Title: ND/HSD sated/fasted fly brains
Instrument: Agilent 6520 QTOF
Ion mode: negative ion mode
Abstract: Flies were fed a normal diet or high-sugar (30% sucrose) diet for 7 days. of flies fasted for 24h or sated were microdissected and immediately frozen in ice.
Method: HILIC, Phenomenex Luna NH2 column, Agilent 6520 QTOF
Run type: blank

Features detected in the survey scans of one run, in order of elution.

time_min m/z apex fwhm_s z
33.73 272.878 8.6e2 6 -
33.73 120.037 8.0e2 22 -
33.73 138.019 5.8e2 41 -
33.75 440.869 1.2e3 11 -
33.75 171.138 1.2e3 71 -
33.75 318.884 9.4e2 10 -
33.75 314.905 6.1e2 6 -
33.78 177.041 1.1e3 41 -
33.78 176.930 6.7e2 4 -
33.80 247.043 1.2e3 12 -
33.80 194.903 8.0e2 7 -
33.82 434.972 8.8e2 65 -
33.83 212.915 7.5e2 8 -
33.83 580.811 5.8e2 7 -
33.83 173.077 5.7e2 12 -
33.85 247.048 1.2e3 38 -
33.85 399.862 8.4e2 13 -
33.85 455.834 6.4e2 63 -
33.85 364.890 6.1e2 16 -
33.85 330.985 5.9e2 41 -
33.85 94.980 5.6e2 22 -
33.85 442.869 5.4e2 40 -
33.87 235.183 8.2e2 13 -
33.87 135.970 5.7e2 13 -
33.88 500.838 1.1e3 28 -
33.88 638.781 7.8e2 46 -
33.88 199.170 7.7e2 78 -
33.88 138.938 7.0e2 37 -
33.90 958.972 1.0e3 116 -
33.90 533.813 8.4e2 46 -
33.90 1042.041 7.9e2 22 -
33.90 294.890 7.6e2 27 -
33.90 129.093 6.2e2 25 -
33.90 499.845 6.1e2 26 -
33.90 413.867 5.9e2 6 -
33.90 261.058 5.7e2 19 -
33.92 364.885 5.5e2 5 -
33.93 318.888 1.3e3 91 -
33.93 314.903 6.7e2 6 -
33.93 287.910 6.7e2 31 -
